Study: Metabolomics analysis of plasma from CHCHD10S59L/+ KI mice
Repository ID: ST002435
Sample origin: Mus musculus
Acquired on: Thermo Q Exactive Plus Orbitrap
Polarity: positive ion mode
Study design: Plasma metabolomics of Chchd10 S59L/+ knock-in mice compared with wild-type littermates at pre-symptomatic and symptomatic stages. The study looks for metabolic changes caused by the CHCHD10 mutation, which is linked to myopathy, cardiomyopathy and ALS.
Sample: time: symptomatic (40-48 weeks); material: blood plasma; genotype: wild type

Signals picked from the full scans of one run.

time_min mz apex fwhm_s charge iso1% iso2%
2.65 255.098 1.3e6 8 - - -
2.67 295.133 1.5e6 8 - - -
2.67 112.051 1.5e6 6 1 5 -
2.67 319.224 2.6e5 7 - - -
2.68 216.124 1.5e6 7 1 14 -
2.68 548.326 9.7e5 13 1 34 34
2.68 216.135 2.6e5 6 - - -
2.68 156.102 1.5e6 7 1 10 -
2.68 238.156 2.9e5 7 - - -
2.69 139.076 4.4e5 7 - - -
2.69 138.055 3.3e5 11 - - -
2.69 261.182 3.9e5 8 - - -
2.70 269.096 5.8e5 6 1 17 -
2.70 344.229 1.4e6 7 - - -
2.71 74.097 1.8e6 30 1 6 -
2.71 327.202 5.7e5 6 1 20 -
2.72 204.087 5.0e5 14 - - -
2.73 516.300 3.6e5 12 1 31 -
2.73 405.222 6.5e5 14 - - -
2.73 345.232 2.4e5 7 - - -
2.74 438.161 4.0e5 13 - - -
2.75 146.060 1.6e6 8 1 10 -
2.75 533.327 7.6e5 12 - - -
2.77 231.135 3.2e5 4 - - -
2.77 240.097 4.4e5 8 - - -
2.77 301.177 4.4e5 5 1 22 -
2.79 447.233 1.1e6 13 1 28 -
2.79 416.148 3.2e5 8 - - -
2.79 288.290 1.2e6 13 1 18 -
2.79 628.540 5.3e5 17 1 36 15
2.79 223.093 6.2e5 5 - - -
2.79 131.163 3.3e5 10 - - -
2.79 480.279 2.6e5 11 1 34 -
2.80 534.330 2.5e5 11 - - -
2.80 268.151 3.6e5 5 - - -
2.81 214.253 2.8e5 13 - - -
2.82 427.118 1.7e6 8 1 22 -
2.83 244.191 3.3e5 10 - - -
2.84 169.076 9.0e5 9 - - -
2.84 237.106 1.4e6 11 1 15 -
2.84 627.537 1.2e6 14 - - -
2.84 226.155 1.0e6 8 1 11 -
2.84 368.353 2.4e5 11 - - -
2.85 185.165 2.5e5 8 - - -
2.86 244.166 7.4e5 8 1 11 -
2.86 498.290 3.2e5 12 - - -
2.87 462.165 2.6e5 6 - - -
2.87 284.332 1.6e6 13 1 21 -
2.87 387.175 3.4e5 9 1 30 -
2.87 258.071 2.7e5 8 - - -
2.88 221.111 1.3e6 10 - - -
2.88 128.062 6.0e5 8 - - -
2.88 319.275 3.8e5 11 - - -
2.88 530.342 3.3e5 15 1 43 -
2.88 115.055 3.2e5 6 - - -
2.88 273.182 2.7e5 8 - - -
2.88 244.083 2.5e5 7 - - -
2.88 256.074 7.6e5 8 - - -
2.88 141.070 5.4e5 8 - - -
2.89 240.118 3.7e5 5 - - -
2.89 181.023 3.6e5 5 - - -
2.90 181.042 1.2e6 8 1 12 32
2.90 114.092 6.6e5 12 - - -
2.90 149.101 6.6e5 31 - - -
2.90 142.078 1.1e6 8 - - -
2.90 366.338 3.6e5 12 1 29 -
2.91 179.026 8.9e5 8 - - -
2.91 112.051 5.4e5 2 - - -
2.91 170.073 5.3e5 9 - - -
2.91 281.150 2.8e5 4 - - -
2.91 375.175 3.3e5 11 - - -
2.92 370.369 2.9e5 11 1 37 -
2.92 204.058 2.8e5 8 - - -
2.93 342.140 1.9e6 3 1 13 -
2.93 364.122 4.4e5 3 - - -
2.94 112.051 8.3e5 5 - - -
2.94 391.206 3.0e5 11 - - -
2.94 258.109 2.5e5 5 - - -
2.95 275.161 5.7e5 5 1 15 -
2.95 335.160 4.0e5 11 - - -
2.97 165.103 8.8e5 6 1 12 -
2.97 389.190 7.6e5 12 - - -
2.98 217.119 2.6e5 6 - - -
3.00 166.073 1.6e6 6 - - -
3.00 603.537 4.4e5 24 - - -
3.01 88.076 2.0e6 36 - - -
3.01 112.076 5.3e5 3 - - -
3.01 127.073 2.4e5 5 - - -
3.02 190.050 7.1e5 7 - - -
3.02 115.055 7.1e5 1 - - -
3.02 117.070 6.5e5 1 - - -
3.02 241.100 4.1e5 6 - - -
3.03 83.061 1.3e6 7 - - -
3.03 412.145 7.8e5 9 - - -
3.03 258.117 4.4e5 7 - - -
3.03 221.129 3.2e5 8 - - -
3.04 117.070 1.6e6 1 - - -
3.05 147.085 5.1e5 53 - - -
3.05 240.173 3.1e5 4 - - -
3.06 61.041 1.2e6 3 - - -
3.06 140.992 8.7e5 6 - - -
3.06 236.084 6.4e5 7 - - -
3.06 342.338 5.5e5 12 - - -
3.06 341.100 4.4e5 9 - - -
3.06 437.222 3.4e5 9 - - -
3.06 549.417 3.1e5 5 - - -
3.06 604.540 2.6e5 7 - - -
3.06 194.118 7.8e5 89 - - -
3.06 242.117 5.0e5 2 - - -
3.06 227.103 3.3e5 6 - - -
3.07 408.205 1.4e6 9 - - -
3.07 179.026 9.7e5 6 - - -
3.07 224.056 8.4e5 7 - - -
3.07 167.063 8.2e5 6 1 15 -
3.07 103.055 2.9e5 6 - - -
3.07 262.119 2.7e5 6 - - -
3.07 371.229 2.7e5 4 - - -
3.07 388.255 1.5e6 7 1 21 -
3.07 210.077 5.2e5 8 - - -
3.07 208.042 4.6e5 7 - - -
3.08 116.062 1.4e6 7 - - -
3.08 327.192 3.8e5 5 - - -
3.08 162.023 3.1e5 5 - - -
3.08 67.055 3.0e5 8 - - -
3.08 141.010 5.5e5 9 - - -
3.08 84.045 2.8e5 5 - - -
3.09 141.070 1.5e6 5 - - -
3.09 149.016 4.0e5 8 - - -
3.09 170.073 3.5e5 6 - - -
3.09 169.060 3.4e5 4 - - -
3.09 194.074 2.4e5 7 - - -
3.09 139.031 6.3e5 6 - - -
3.09 204.058 4.3e5 4 - - -
3.10 167.026 3.8e5 5 - - -
3.10 141.028 2.5e5 4 - - -
3.10 111.045 1.5e6 7 - - -
3.10 202.108 9.5e5 7 - - -
3.10 191.063 4.6e5 7 - - -
3.10 181.023 3.6e5 6 - - -
3.10 154.032 3.4e5 7 - - -
3.10 208.053 3.3e5 6 - - -
3.10 361.159 3.2e5 8 - - -
3.10 410.212 2.6e5 6 - - -
3.10 143.008 2.4e5 5 - - -
3.10 211.070 1.2e6 7 - - -
3.10 139.076 2.4e5 7 - - -
3.11 130.050 8.8e5 4 - - -
3.11 104.071 3.9e5 207 - - -
3.11 211.047 2.4e5 4 - - -
3.11 111.092 2.9e5 17 - - -
3.12 228.097 6.2e5 8 - - -
3.12 220.053 2.5e5 11 - - -
3.13 228.269 1.8e6 10 1 21 -
3.13 106.087 1.7e6 5 - - -
3.13 156.102 5.0e5 8 - - -
3.13 331.187 2.8e5 6 - - -
3.13 409.197 2.5e5 6 - - -
3.13 226.100 1.8e6 8 - - -
3.13 83.061 1.4e6 6 - - -
3.13 151.116 8.6e5 4 - - -
3.13 239.979 5.4e5 5 - - -
3.13 139.031 4.0e5 1 - - -
3.14 342.140 1.5e6 2 1 19 -
3.14 74.097 1.3e6 3 - - -
3.14 119.090 2.6e5 16 - - -
3.14 59.771 2.9e5 2 - - -
3.14 312.120 2.5e5 3 - - -
3.15 86.061 1.7e6 7 - - -
3.15 61.041 1.3e6 4 - - -
3.15 137.096 5.4e5 8 - - -
3.15 353.208 4.2e5 3 - - -
3.15 150.059 1.3e6 6 - - -
3.15 126.019 1.2e6 8 - - -
3.15 165.010 3.6e5 1 - - -
3.15 238.194 3.6e5 3 - - -
3.15 179.082 2.9e5 6 - - -
3.16 213.160 9.2e5 8 - - -
3.16 312.144 4.2e5 7 - - -
3.17 327.009 3.3e5 10 - - -
3.17 215.159 1.8e6 9 - - -
3.17 119.086 4.3e5 7 - - -
3.18 167.008 2.4e5 6 - - -
3.18 166.042 1.0e6 15 1 14 -
3.18 114.092 7.1e5 49 - - -
3.18 275.192 3.2e5 7 - - -
3.18 575.505 3.1e5 6 - - -
3.18 242.103 1.6e6 8 - - -
3.18 197.129 1.3e6 8 1 17 -
3.19 74.097 1.6e6 4 - - -
3.19 61.041 1.3e6 2 - - -
3.19 231.134 4.4e5 4 - - -
3.19 336.147 2.9e5 7 - - -
3.19 126.128 2.4e5 6 - - -
3.19 222.086 1.6e6 8 - - -
3.19 151.116 7.4e5 2 - - -
3.19 165.047 5.0e5 8 - - -
3.19 128.062 4.1e5 8 - - -
3.19 237.092 2.4e5 5 - - -
3.20 152.026 8.4e5 9 - - -
3.20 297.174 4.5e5 7 - - -
3.20 168.039 3.6e5 10 - - -
3.20 329.006 2.9e5 7 - - -
3.20 132.102 2.0e6 173 - - -
3.20 109.102 7.8e5 13 - - -
3.20 280.145 2.8e5 3 - - -
3.20 129.070 2.8e5 5 - - -
3.21 150.128 5.2e5 43 - - -
3.21 180.102 3.7e5 7 - - -
3.21 215.085 3.0e5 20 - - -
3.21 223.090 2.7e5 7 - - -
3.21 161.071 2.6e5 7 - - -
3.21 240.059 9.0e5 2 - - -
3.21 165.010 8.0e5 7 - - -
3.21 189.047 7.4e5 8 - - -
3.21 191.044 4.1e5 4 - - -
3.22 180.066 6.8e5 7 - - -
3.22 115.054 6.1e5 3 - - -
3.22 438.161 2.6e5 7 - - -
3.22 181.060 1.6e6 8 1 22 -
3.22 158.154 6.2e5 5 - - -
3.22 240.195 4.2e5 5 - - -
3.22 61.041 1.3e6 46 - - -
3.22 335.143 1.2e6 10 - - -
3.22 221.093 9.5e5 8 - - -
3.22 165.028 3.6e5 7 - - -
3.22 239.150 3.0e5 164 - - -
3.22 166.063 2.4e5 4 - - -
3.23 208.061 2.0e6 8 - - -
3.23 128.016 4.7e5 7 - - -
3.23 98.985 2.5e5 3 - - -
3.24 106.087 1.9e6 179 - - -
3.24 144.066 1.4e6 12 1 9 -
3.24 70.066 5.5e5 57 - - -
3.24 391.285 4.3e5 39 - - -
3.24 238.001 7.9e5 1 1 18 33
3.24 149.024 5.1e5 246 - - -
3.24 423.196 4.5e5 9 1 28 -
3.25 112.076 6.9e5 61 - - -
3.25 264.172 5.7e5 9 - - -
3.25 344.183 5.2e5 6 - - -
3.25 137.133 2.4e5 9 - - -
3.26 415.170 2.4e5 5 - - -
3.26 238.003 7.9e5 3 - - -
3.27 389.191 4.6e5 9 - - -
3.27 60.045 6.0e5 49 - - -
3.28 83.061 1.4e6 10 - - -
3.28 149.101 7.3e5 14 - - -
3.28 187.087 6.8e5 9 - - -
3.28 238.201 4.0e5 3 - - -
3.28 303.117 1.6e6 7 1 20 -
3.28 258.207 4.0e5 9 - - -
3.28 174.059 2.7e5 26 - - -
3.29 144.066 1.4e6 40 - - -
3.30 151.116 9.1e5 165 - - -
3.30 256.092 4.6e5 9 1 26 -
3.30 151.097 3.6e5 40 - - -
3.30 409.381 3.5e5 14 1 44 -
3.30 571.431 2.4e5 5 - - -
3.31 435.396 1.3e6 16 - - -
3.31 254.095 1.3e6 9 - - -
3.32 306.136 1.5e6 9 - - -
3.32 307.129 4.5e5 8 - - -
3.34 185.165 3.4e5 11 - - -
3.34 253.119 2.5e5 10 - - -
3.34 86.061 5.6e5 48 - - -
3.34 230.176 2.7e5 9 - - -
3.35 174.077 9.2e5 9 1 9 -
3.35 347.144 5.5e5 12 - - -
3.35 227.176 3.5e5 8 1 14 -
3.35 436.399 4.0e5 12 - - -
3.35 548.290 3.6e5 12 - - -
3.36 220.170 3.8e5 9 - - -
3.38 258.071 5.8e5 8 - - -
3.40 256.074 1.7e6 8 1 14 -
3.40 149.108 5.2e5 12 - - -
3.40 144.081 3.3e5 9 - - -
3.40 368.275 4.9e5 10 - - -
3.40 385.282 2.6e5 10 - - -
3.40 266.076 2.4e5 6 - - -
3.42 487.180 1.2e6 6 1 23 -
3.44 342.141 6.4e5 4 - - -
3.44 365.200 3.2e5 9 - - -
3.44 359.144 1.3e6 9 - - -
3.45 223.181 4.6e5 9 1 15 -
3.45 205.134 1.8e6 8 - - -
3.47 360.147 2.5e5 9 - - -
3.47 195.077 5.3e5 4 - - -
3.50 471.185 3.4e5 4 - - -
3.51 432.282 8.8e5 8 1 23 -
3.52 125.016 1.1e6 11 - - -
3.53 303.117 1.2e6 8 - - -
3.53 309.255 3.6e5 12 - - -
3.53 455.190 1.4e6 6 - - -
3.53 225.068 5.6e5 9 - - -
3.53 228.098 4.8e5 7 1 12 -
3.53 127.013 3.8e5 10 - - -
3.54 179.063 5.3e5 9 - - -
3.54 207.058 1.9e6 11 1 13 -
3.54 342.141 4.7e5 4 1 13 -
3.54 265.130 3.6e5 7 - - -
3.54 393.195 3.6e5 9 - - -
3.54 456.194 3.1e5 5 1 21 -
3.55 209.055 5.9e5 11 1 18 -
3.56 243.098 1.0e6 10 - - -
3.56 138.995 3.1e5 10 - - -
3.58 253.129 2.5e5 5 - - -
3.58 298.187 2.4e5 6 1 17 -
3.62 105.071 4.7e5 9 - - -
3.63 329.111 2.4e5 8 1 13 -
3.63 200.140 1.3e6 8 1 12 -
3.63 282.155 2.9e5 6 - - -
3.64 157.134 8.7e5 8 1 9 -
3.64 238.064 5.0e5 8 1 18 35
3.65 402.114 7.0e5 25 - - -
3.65 199.181 3.5e5 19 - - -
3.66 140.107 5.2e5 8 - - -
3.66 170.118 4.3e5 11 1 11 -
3.67 72.082 4.4e5 38 - - -
3.70 228.135 2.9e5 6 - - -
3.71 330.167 1.2e6 7 1 17 -
3.71 253.192 4.9e5 9 - - -
3.72 416.130 2.6e5 24 - - -
3.72 130.066 6.7e5 8 - - -
3.72 213.087 5.6e5 4 1 20 -
3.73 414.133 7.2e5 30 - - -
3.73 375.225 5.3e5 6 - - -
3.73 401.121 4.8e5 26 - - -
3.74 235.108 6.6e5 6 - - -
3.75 334.250 3.4e5 9 - - -
3.75 88.113 3.3e5 9 - - -
3.76 126.067 1.3e6 8 1 6 -
3.77 342.141 6.0e5 2 1 17 -
3.77 416.112 2.8e5 8 1 18 31
3.78 311.107 3.8e5 6 1 18 -
3.78 300.166 2.4e5 4 - - -
3.81 365.154 6.9e5 8 - - -
3.81 201.984 5.2e5 9 - - -
3.85 115.064 1.6e6 6 - - -
3.85 310.193 3.4e5 11 - - -
3.85 252.171 3.2e5 9 - - -
3.85 419.257 2.6e5 9 - - -
3.86 136.049 2.9e5 6 - - -
3.87 593.444 2.7e5 13 2 66 -
3.88 86.072 3.3e5 6 - - -
3.89 114.054 9.1e5 5 - - -
3.89 160.076 8.2e5 11 - - -
3.90 205.098 5.1e5 9 - - -
3.90 377.154 4.4e5 15 - - -
3.90 114.099 3.1e5 5 - - -
3.91 418.254 6.3e5 10 - - -
3.91 114.092 5.4e5 2 - - -
3.92 217.119 4.9e5 6 1 14 -
3.93 365.107 6.6e5 6 - - -
3.93 125.015 5.4e5 4 - - -
3.94 236.084 3.6e5 9 - - -
3.94 155.155 1.6e6 7 1 11 -
3.94 60.045 4.3e5 1 - - -
3.94 138.995 3.1e5 8 - - -
3.95 273.106 1.0e6 8 - - -
3.95 152.107 2.4e5 6 - - -
3.96 163.031 5.3e5 8 - - -
3.96 205.042 7.8e5 8 - - -
3.96 162.128 4.1e5 8 - - -
3.96 172.170 2.7e5 8 - - -
3.96 181.042 2.5e5 8 - - -
3.96 207.039 2.4e5 8 - - -
3.96 195.123 4.3e5 170 - - -
3.97 177.047 6.8e5 8 - - -
3.98 114.092 6.3e5 6 - - -
3.98 195.058 2.9e5 9 - - -
3.98 223.053 3.4e5 8 - - -
3.99 244.191 3.4e5 8 1 17 -
4.00 240.079 1.4e6 2 1 11 32
4.00 342.140 1.1e6 3 1 14 -
4.00 61.041 8.6e5 2 - - -
4.00 305.133 4.7e5 1 - - -
4.00 170.118 4.2e5 11 - - -
4.00 375.193 3.8e5 11 - - -
4.00 364.122 3.4e5 3 - - -
4.00 217.080 2.4e5 7 - - -
4.02 61.041 9.3e5 114 - - -
4.02 274.156 5.1e5 7 - - -
4.02 576.322 4.8e5 9 1 34 26
4.02 154.123 4.4e5 23 1 11 -
4.03 353.208 4.9e5 6 1 23 -
4.03 72.082 5.1e5 13 - - -
4.04 476.308 6.9e5 8 - - -
4.05 393.241 3.4e5 12 - - -
4.05 173.093 2.6e5 6 - - -
4.05 70.066 4.8e5 1 - - -
4.06 214.156 6.9e5 18 1 15 -
4.07 256.110 3.9e5 7 - - -
4.08 202.098 4.5e5 8 - - -
4.10 184.064 5.2e5 6 1 6 -
4.11 160.061 2.8e5 10 - - -
4.11 185.071 2.4e5 8 - - -
4.14 112.076 5.2e5 18 - - -
4.14 342.140 6.7e5 5 - - -
4.14 364.122 2.4e5 4 - - -
4.15 402.214 1.4e6 5 1 22 5
